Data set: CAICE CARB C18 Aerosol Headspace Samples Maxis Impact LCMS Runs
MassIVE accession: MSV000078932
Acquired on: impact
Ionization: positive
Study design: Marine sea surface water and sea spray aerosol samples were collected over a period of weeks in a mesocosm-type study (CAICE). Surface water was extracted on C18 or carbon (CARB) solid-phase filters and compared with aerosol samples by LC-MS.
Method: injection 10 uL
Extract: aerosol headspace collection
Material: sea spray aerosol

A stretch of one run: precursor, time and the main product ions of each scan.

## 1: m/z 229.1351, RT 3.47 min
strong (>30%): 171.025 169.960 159.086 157.018 145.011 142.978 141.099 137.097 130.067 123.080 109.066 98.971 95.091 83.996
medium (5-30%): 227.097 192.112 185.045 149.099 145.966 127.111 103.004 97.024

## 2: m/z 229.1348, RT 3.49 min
strong (>30%): 218.049 185.072 185.048 171.033 171.007 167.043 156.083 156.050 153.088 145.964 139.110 139.002 133.104 133.069 132.904 123.079 122.063 120.086 111.076 107.085 99.092 58.011

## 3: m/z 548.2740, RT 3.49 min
strong (>30%): 147.065 103.037
medium (5-30%): 495.246 443.178 443.116 327.036 304.085 291.123 265.028 257.980 251.142 251.048 244.130 235.120 207.122 165.108 163.095 153.095 147.101 141.054 133.084 121.086

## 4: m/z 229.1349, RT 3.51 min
strong (>30%): 184.105 176.120 175.077 165.039 152.064 150.111 149.092 142.069 141.967 138.103 133.106 133.076 131.090 131.054 129.980 123.082 119.048 111.042 111.025 107.084 98.974 95.088

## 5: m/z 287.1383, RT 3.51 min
strong (>30%): 215.125
medium (5-30%): 217.128 216.130 214.120 213.107 204.039 196.122 195.029 191.091 191.061 185.928 179.065 176.023 174.089 157.085 153.035 140.964 131.951 123.081 123.041 119.074 105.033

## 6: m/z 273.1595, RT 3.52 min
strong (>30%): 263.022 259.086 256.834 212.010 195.100 193.084 191.970 185.048 182.077 176.055 165.094 160.962 157.055 155.107 142.956 129.078 122.072 114.948 109.104 109.073 106.072 98.974

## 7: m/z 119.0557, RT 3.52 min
strong (>30%): 119.059
medium (5-30%): 92.045 79.084 45.012

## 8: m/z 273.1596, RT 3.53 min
strong (>30%): 233.099 221.089 205.080 191.971 190.994 177.117 175.999 175.045 173.961 171.091 165.090 164.016 158.008 142.950 140.933 132.956 131.954 130.963 129.028 112.080 98.977 96.051

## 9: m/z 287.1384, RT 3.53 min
strong (>30%): 215.124
medium (5-30%): 264.902 263.086 219.101 216.121 205.094 199.135 196.074 189.051 183.035 169.016 168.078 159.080 142.019 135.052 133.970 131.951 125.092 115.051 96.898 92.979 89.023

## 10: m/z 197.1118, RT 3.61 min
strong (>30%): 179.110 133.100 107.084 105.069 98.973
medium (5-30%): 183.062 174.977 165.034 163.043 161.096 161.020 155.975 139.171 133.929 123.077 123.041 119.087 117.072 115.052 111.081 107.049 91.051

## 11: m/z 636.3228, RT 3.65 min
strong (>30%): 103.037
medium (5-30%): 619.330 583.292 526.310 517.275 429.487 341.178 279.146 251.149 235.114 219.128 207.120 201.118 191.090 177.113 175.099 163.097 147.063 147.001 133.085 131.070 104.040

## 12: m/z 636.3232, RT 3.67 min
strong (>30%): 147.064 133.085 103.037
medium (5-30%): 620.337 620.302 573.310 478.110 450.100 371.050 367.191 364.081 354.174 279.143 191.095 177.110 163.098 148.068 147.102 131.071 118.911 115.074 87.042

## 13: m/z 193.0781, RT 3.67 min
strong (>30%): 173.109 151.096 150.091 149.083 134.059 132.963 108.076
medium (5-30%): 187.109 183.078 150.964 147.010 142.951 135.074 133.972 132.920 131.975 131.090 115.051 107.086 107.064 97.992 95.040

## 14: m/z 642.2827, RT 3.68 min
strong (>30%): 639.296 583.297 495.045 488.110 467.129 454.156 426.160 419.099 416.949 411.106 395.737 395.098 370.055 351.063 340.088 302.032 253.003 209.109 198.908 172.082 153.085 139.124

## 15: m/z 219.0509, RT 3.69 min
strong (>30%): 201.048 141.008
medium (5-30%): 209.051 202.051 197.025 194.024 179.051 178.086 171.092 159.020 156.903 154.971 146.974 133.960 133.074 131.954 129.067 116.986 116.120 106.886 99.972 98.974

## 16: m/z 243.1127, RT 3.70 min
strong (>30%): 169.086 123.079 98.973
medium (5-30%): 227.070 200.986 200.000 186.083 183.084 179.054 174.995 160.105 160.042 155.043 146.062 137.090 132.998 130.070 124.088 123.043 111.989 102.983 80.957

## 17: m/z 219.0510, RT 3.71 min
strong (>30%): 201.045 159.021 141.010 98.974
medium (5-30%): 199.034 173.050 172.039 171.038 160.029 157.060 154.998 154.085 153.032 145.951 142.014 133.020 129.064 121.028 116.994 111.081 105.034 88.011

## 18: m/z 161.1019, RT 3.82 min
strong (>30%): 145.076
medium (5-30%): 157.058 147.095 146.087 139.920 139.018 135.954 133.028 132.831 132.069 131.057 124.073 119.957 119.098 119.057 119.020 104.996 104.009 102.009 97.990 90.898 49.991

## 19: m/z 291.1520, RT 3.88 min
strong (>30%): 249.118 248.105 247.098 246.072 235.101 232.180 231.018 222.120 216.094 213.085 207.067 204.123 203.108 198.078 173.986 173.957 173.009 161.065 123.120 123.079 119.046 116.019

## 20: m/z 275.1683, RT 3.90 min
strong (>30%): 243.150 215.154
medium (5-30%): 244.153 233.081 216.162 191.991 191.969 190.989 173.964 158.008 155.954 150.971 146.078 145.076 142.958 133.071 132.067 131.059 98.972
weak (<5%): 187.127 172.976 132.957

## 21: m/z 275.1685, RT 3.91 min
strong (>30%): 243.150 215.155 132.069
medium (5-30%): 244.153 216.157 187.072 174.969 172.105 158.086 146.084 145.076 132.958 131.061
weak (<5%): 217.079 190.978 189.084 174.119 173.962 159.090 147.092 133.074 93.067

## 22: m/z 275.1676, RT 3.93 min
strong (>30%): 243.149 215.156 132.068
medium (5-30%): 257.164 245.153 244.152 199.122 193.028 190.987 187.123 172.975 171.092 159.091 158.938 158.082 149.962 145.078 133.075 132.958 131.951 131.061 98.973

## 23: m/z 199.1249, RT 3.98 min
strong (>30%): 98.973
medium (5-30%): 162.134 161.098 159.977 159.010 157.972 149.026 143.035 142.995 141.092 140.959 140.000 135.116 134.968 129.958 129.056 125.108 119.083 116.971 111.077 107.067 101.952

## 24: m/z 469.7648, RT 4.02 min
strong (>30%): 447.231 428.239 389.103 315.054 310.131 261.154 225.103 191.116 177.108 173.130 166.092 155.100 144.075 133.086 130.076 124.088 121.066 111.040 102.061 88.922
medium (5-30%): 178.116 134.062

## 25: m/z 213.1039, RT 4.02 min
strong (>30%): 150.968 142.955 132.958 114.947
medium (5-30%): 191.985 189.060 173.959 167.980 158.941 157.102 153.982 153.073 151.135 143.072 141.084 135.008 131.949 130.964 123.112 116.924 111.980 105.069

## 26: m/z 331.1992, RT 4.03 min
strong (>30%): 329.226 329.197 311.095 290.084 271.090 238.771 233.062 232.026 229.073 218.986 211.062 209.029 201.096 197.011 170.030 166.940 162.066 154.019 153.078 150.096 146.112 141.115

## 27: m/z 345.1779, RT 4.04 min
strong (>30%): 273.168
medium (5-30%): 340.015 286.923 286.087 275.175 274.174 265.174 248.972 245.137 243.099 241.072 225.050 192.231 182.036 181.028 162.943 156.998 153.021 152.118 147.114 145.050 98.975

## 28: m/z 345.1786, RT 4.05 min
strong (>30%): 273.168
medium (5-30%): 343.179 271.147 267.117 258.030 247.997 239.919 225.049 224.053 215.116 215.002 211.032 199.118 183.028 181.055 155.070 154.941 152.049 151.894 128.088 125.056 121.026

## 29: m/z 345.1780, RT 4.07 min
strong (>30%): 273.166
medium (5-30%): 305.130 274.167 272.162 253.951 251.845 247.027 242.027 238.071 237.011 235.232 229.931 228.017 215.057 209.082 209.020 200.056 179.086 165.093 137.065 109.062 49.986

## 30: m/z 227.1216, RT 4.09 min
strong (>30%): 149.097 123.080
medium (5-30%): 176.078 171.024 163.110 160.086 145.101 135.081 133.063 131.083 130.075 124.081 122.074 121.100 121.063 119.080 117.070 109.065 107.083 105.069 95.045 68.055

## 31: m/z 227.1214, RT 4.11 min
strong (>30%): 149.096 123.079
medium (5-30%): 191.108 176.087 169.086 163.117 158.072 145.099 145.063 136.090 130.077 124.082 122.105 121.101 121.066 111.042 109.062 107.083 106.075 105.069 103.053 93.067

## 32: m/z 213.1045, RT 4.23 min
strong (>30%): 142.953 132.957 114.945
medium (5-30%): 197.100 195.050 173.958 172.030 171.993 158.938 149.959 149.094 148.980 140.965 139.972 137.104 133.964 131.956 130.960 129.019 116.924 100.945 97.065

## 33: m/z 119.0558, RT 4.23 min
strong (>30%): 119.060
medium (5-30%): 98.979 92.045

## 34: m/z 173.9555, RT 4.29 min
strong (>30%): 158.088 132.067 131.060
medium (5-30%): 165.026 160.052 147.083 145.075 140.000 137.923 134.076 133.073 133.028 131.925 129.044 123.083 119.059 117.078 110.979 107.080 99.038 98.975 82.077

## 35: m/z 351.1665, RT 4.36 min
strong (>30%): 293.126 269.932 253.105 225.021 175.066 147.088 141.113
medium (5-30%): 314.947 307.108 294.136 251.092 229.046 206.061 205.086 189.018 187.077 181.080 179.118 169.105 158.008 143.087 121.065

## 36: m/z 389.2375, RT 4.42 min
strong (>30%): 367.905 338.100 327.065 293.046 290.977 245.106 237.131 236.033 235.135 233.033 232.072 228.237 222.974 216.118 211.070 205.996 203.986 173.971 173.052 162.946 149.019 122.073

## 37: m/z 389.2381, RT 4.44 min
strong (>30%): 331.202 313.665 297.114 293.097 290.949 287.113 286.062 282.839 257.128 246.934 240.107 231.067 225.046 205.080 183.097 169.065 155.006 146.106 145.081 140.950 133.067 115.959

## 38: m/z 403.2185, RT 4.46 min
strong (>30%): 331.210
medium (5-30%): 335.051 332.213 331.964 319.052 287.935 283.173 281.024 274.939 265.136 235.065 209.026 187.140 183.081 181.064 181.018 175.119 163.033 160.151 141.113 136.080 126.089

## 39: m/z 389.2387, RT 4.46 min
strong (>30%): 347.061 325.087 286.119 282.100 270.980 267.131 265.032 253.097 244.024 239.184 226.974 225.978 225.085 224.069 223.069 223.031 218.942 214.942 211.003 171.017 163.073 105.079

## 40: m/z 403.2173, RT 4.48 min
strong (>30%): 331.210
medium (5-30%): 383.160 364.009 342.256 336.092 332.213 265.103 259.057 258.091 244.226 227.100 218.016 215.058 204.017 171.981 158.016 157.078 154.081 133.968 131.980 131.085 119.100

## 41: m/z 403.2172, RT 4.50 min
strong (>30%): 331.211
medium (5-30%): 366.140 333.948 333.220 332.213 331.746 330.143 319.982 306.980 240.967 240.212 229.925 228.976 228.123 193.089 176.004 175.127 173.082 119.955 117.960 115.966 92.125

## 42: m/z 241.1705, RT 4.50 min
strong (>30%): 98.973
medium (5-30%): 230.927 227.007 215.064 200.984 181.169 178.923 178.041 160.984 158.890 152.016 151.043 150.103 135.086 123.083 121.024 116.982 114.023 107.967 99.978 98.949 91.052

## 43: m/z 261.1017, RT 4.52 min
strong (>30%): 98.974
medium (5-30%): 225.153 218.930 217.075 209.121 195.026 183.052 178.934 176.017 174.102 166.984 163.004 160.937 160.004 158.009 152.034 149.048 142.040 116.987 112.999 107.084 105.083

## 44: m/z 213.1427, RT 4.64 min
strong (>30%): 150.968 142.953 132.960
medium (5-30%): 209.987 207.064 195.142 191.966 184.038 178.997 169.007 151.113 149.956 149.133 148.976 131.946 114.945 110.103 109.101 107.081 102.991 91.052 77.066

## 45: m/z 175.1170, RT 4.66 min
strong (>30%): 132.067
medium (5-30%): 173.103 165.026 163.976 160.107 158.084 146.091 145.075 134.998 133.074 132.993 131.059 119.059 116.929 115.956 113.972 112.953 108.992 104.997 98.979 98.002 97.986

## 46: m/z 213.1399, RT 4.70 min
strong (>30%): 142.952 132.958 114.947
medium (5-30%): 209.144 205.097 179.038 174.979 173.970 163.075 150.969 149.961 131.947 130.962 125.099 121.099 117.987 116.929 112.947 109.095 99.964 97.069 93.075

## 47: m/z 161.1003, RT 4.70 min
strong (>30%): 146.085 145.075
medium (5-30%): 152.022 147.083 146.114 139.002 133.078 133.048 132.069 131.065 129.071 119.942 119.061 118.044 117.929 116.989 112.021 108.973 102.991 63.943

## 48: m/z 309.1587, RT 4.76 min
strong (>30%): 253.104 251.128
medium (5-30%): 262.109 254.100 252.132 249.114 245.121 235.088 231.100 227.111 216.094 211.095 210.086 196.073 195.063 193.919 181.083 178.918 161.099 157.102 154.054 144.055

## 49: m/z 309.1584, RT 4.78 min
strong (>30%): 255.192 254.105 253.102 251.130 249.111 203.107 188.114 187.066 181.084 149.023
medium (5-30%): 227.102 203.148 196.079 185.129 184.994 178.921 172.116 162.005 161.103 154.014 135.065 124.053

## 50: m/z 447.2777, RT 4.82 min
strong (>30%): 445.280 368.244 361.247 343.983 309.064 286.846 282.083 281.125 272.993 261.051 246.096 219.077 206.995 193.955 187.031 185.051 178.007 177.096 176.038 155.985 151.106 145.023

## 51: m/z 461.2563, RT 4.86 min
strong (>30%): 390.252 389.251
medium (5-30%): 439.168 380.910 375.218 365.251 355.215 355.118 344.141 343.135 315.170 305.116 297.093 288.124 268.901 227.028 220.175 191.110 166.093 157.050 147.085 135.114

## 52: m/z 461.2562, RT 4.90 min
strong (>30%): 389.250
medium (5-30%): 413.678 391.259 390.252 378.143 368.385 352.129 317.766 305.209 295.163 292.993 274.134 271.133 269.147 212.064 206.832 206.009 199.098 163.050 154.012 142.983 97.994

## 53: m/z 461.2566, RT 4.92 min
strong (>30%): 389.248
medium (5-30%): 438.131 391.283 390.253 382.366 327.190 293.999 282.009 266.932 252.976 226.174 215.125 205.029 203.117 199.932 197.005 195.031 185.134 173.984 151.958 111.122 98.043

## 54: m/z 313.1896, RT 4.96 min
strong (>30%): 271.153 257.069 255.116 251.946 245.888 237.090 225.075 215.034 203.046 168.916 166.953 157.105 155.097 133.981 133.066 119.055 89.115
medium (5-30%): 265.164 257.015 241.106 238.052 172.999

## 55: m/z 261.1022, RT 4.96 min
strong (>30%): 98.974
medium (5-30%): 261.105 226.150 225.137 222.066 203.037 194.151 191.033 183.037 177.050 174.099 163.085 158.997 145.068 141.084 141.025 137.132 133.080 131.087 116.982 109.099 95.086

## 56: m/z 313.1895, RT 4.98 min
strong (>30%): 271.147 234.988 211.054 171.009 141.112 112.084
medium (5-30%): 307.241 297.103 295.084 281.081 215.007 190.003 182.186 168.147 168.070 158.016 148.936 144.004 140.129 120.860 111.040 84.020

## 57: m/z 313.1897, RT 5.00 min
strong (>30%): 311.162 309.998 271.152 247.052 245.044 231.886 224.980 223.176 204.002 190.072 189.122 188.063 178.121 168.961 165.121 158.016 149.055 144.052 130.079 129.958 123.116 109.104

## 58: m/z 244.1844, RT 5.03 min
strong (>30%): 180.174 163.148
medium (5-30%): 191.155 190.162 187.057 181.157 164.153 162.081 159.045 142.018 138.132 135.120 125.092 121.129 121.100 114.093 109.101 107.084 106.018 101.005 97.071 95.089

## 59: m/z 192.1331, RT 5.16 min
strong (>30%): 119.048
medium (5-30%): 165.024 158.990 158.083 149.006 148.817 142.950 135.068 134.055 133.076 132.958 131.054 131.017 120.047 119.957 118.063 108.998 108.109 108.078 93.990 91.052 46.046

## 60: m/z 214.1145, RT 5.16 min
strong (>30%): 173.958 142.953 132.958 114.948
medium (5-30%): 191.988 191.966 178.126 167.975 161.138 158.939 155.948 150.970 146.088 144.098 143.951 140.959 140.085 138.063 133.958 133.009 131.953 115.950

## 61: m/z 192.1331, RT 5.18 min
strong (>30%): 119.049
medium (5-30%): 189.097 173.110 160.990 150.090 146.079 141.021 135.098 133.067 132.958 131.947 121.107 121.026 118.063 116.996 114.946 112.955 109.083 93.055 92.056 91.051 76.953

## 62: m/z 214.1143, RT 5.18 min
strong (>30%): 150.969 142.953 132.957 114.944
medium (5-30%): 191.968 182.092 179.072 173.969 168.984 158.011 150.062 149.960 149.021 145.071 143.958 136.042 131.946 130.964 130.074 121.105 116.944 98.978

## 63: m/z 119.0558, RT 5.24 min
strong (>30%): 119.058
medium (5-30%): 117.037 106.059 93.053 92.048 69.092 63.943
weak (<5%): 110.051
